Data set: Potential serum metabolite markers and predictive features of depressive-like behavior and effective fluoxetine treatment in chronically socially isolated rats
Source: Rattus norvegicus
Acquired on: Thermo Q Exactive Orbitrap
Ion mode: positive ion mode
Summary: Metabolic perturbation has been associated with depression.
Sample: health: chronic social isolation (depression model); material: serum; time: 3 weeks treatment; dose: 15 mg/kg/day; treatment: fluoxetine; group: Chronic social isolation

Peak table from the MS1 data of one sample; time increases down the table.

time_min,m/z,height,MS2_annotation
8.99,146.0597,4.0e7,C9H8NO+
8.99,118.0648,2.9e7,C8H8N+
8.99,126.0659,2.8e7,
8.99,144.0804,2.6e7,C10H10N+
8.99,258.1076,2.0e7,
8.99,159.0913,1.9e7,C10H11N2+
8.99,132.0805,1.6e7,
8.99,170.0596,9.6e6,
8.99,130.0648,3.6e6,
8.99,689.5566,3.1e6,
8.99,142.0648,2.9e6,
8.99,206.0943,2.8e6,
8.99,123.0550,2.0e6,
9.04,83.0602,1.4e8,
9.04,171.1124,1.4e7,
9.04,130.0857,4.7e6,
9.04,608.4635,3.1e6,
9.10,544.3391,2.3e8,LPC 20:4; C28H50NO7P [M+H]+
9.10,568.3382,2.7e7,LPC 22:6; C30H50NO7P [M+H]+
9.10,570.3543,1.3e7,
9.10,60.4811,1.2e7,
9.10,550.3855,9.2e6,LPC 20:1; C28H56NO7P [M+H]+
9.10,184.0728,6.5e6,
9.10,548.3701,6.5e6,
9.10,572.3700,5.3e6,C30H55NO7P+
9.10,538.3857,5.3e6,LPC 19:0; C27H56NO7P [M+H]+
9.10,552.4017,3.7e6,
9.10,60.4804,1.9e6,
9.15,524.3704,2.7e8,LPC 18:0; C26H54NO7P [M+H]+
9.15,522.3549,1.1e8,LPC 18:1; C26H52NO7P [M+H]+
9.15,130.0860,4.1e6,
9.21,520.3391,2.3e8,LPC 18:2; C26H50NO7P [M+H]+
9.21,510.3545,1.8e7,
9.21,518.3223,2.0e6,C26H49NO7P+
9.27,496.3393,5.3e8,LPC 16:0; C24H50NO7P [M+H]+
9.27,150.0580,1.0e8,Methionine; C5H11NO2S [M+H]+
9.27,494.3233,2.2e7,
9.27,133.0315,1.7e7,C5H9O2S+
9.27,104.0526,4.4e6,C4H10NS+
9.32,482.3235,2.0e7,
9.32,146.0922,7.9e6,4-guanidinobutanoic acid; C5H11N3O2 [M+H]+
9.38,468.3077,2.1e7,LPC 14:0; C22H46NO7P [M+H]+
9.38,508.3752,1.5e7,
9.38,229.1542,4.8e6,C11H21N2O3+
9.38,186.1121,3.7e6,C9H16NO3+
9.38,510.3917,3.2e6,
9.38,560.3334,2.8e6,
9.43,160.0755,3.5e7,
9.43,482.3597,2.4e7,LPC O-16:0; C24H52NO6P [M+H]+
9.43,271.1394,5.2e6,C11H19N4O4+
9.43,104.1068,4.2e6,
9.43,100.0755,3.5e6,C5H10NO+
9.43,95.0602,3.5e6,C5H7N2+
9.48,112.0503,7.5e7,
9.48,244.0921,4.0e7,
9.48,81.0446,7.9e6,C4H5N2+
9.48,157.0970,1.8e6,C7H13N2O2+
9.48,61.0398,1.7e6,
9.54,162.1120,1.1e9,C7H16NO3+
9.54,72.0806,2.2e7,
9.59,118.0903,4.2e6,
9.64,118.0859,5.6e8,
9.64,124.0997,2.8e7,
9.64,198.0966,2.5e7,
9.64,261.1435,1.1e7,C11H21N2O5+
9.64,130.0859,1.1e7,
9.64,77.0910,5.6e6,
9.64,298.1484,5.3e6,
9.64,73.0839,4.7e6,
9.64,144.1015,4.2e6,C7H14NO2+
9.64,294.1534,3.4e6,C12H24NO7+
9.64,96.0805,2.6e6,C6H10N+
9.64,119.0831,1.9e6,
9.64,276.1431,1.9e6,
9.69,158.1172,8.1e8,
9.75,315.2268,2.6e7,
9.75,158.1105,6.4e6,
9.75,158.1241,4.4e6,
9.75,159.1144,2.9e6,
9.75,119.0158,2.1e6,
9.75,158.1088,1.9e6,
9.80,60.0557,4.5e6,
9.91,83.0602,1.1e8,
9.91,81.0446,8.0e6,C4H5N2+
9.91,182.0801,7.6e6,Tyrosine; C9H11NO3 [M+H]+
9.91,131.0813,5.7e6,C5H11N2O2+
9.91,95.0602,3.0e6,C5H7N2+
9.96,144.1016,8.9e8,
9.96,287.1956,3.0e7,
9.96,145.0990,3.9e6,
9.96,179.0400,1.9e6,
10.02,261.1800,4.2e7,
10.02,165.0542,1.7e7,C9H9O3+
10.02,130.0859,1.0e7,C6H12NO2+
10.02,711.0675,9.7e6,
10.02,118.0810,7.5e6,
10.02,118.0892,5.0e6,
10.02,118.0654,3.3e6,
10.02,177.0430,1.9e6,
10.07,118.0859,1.4e9,
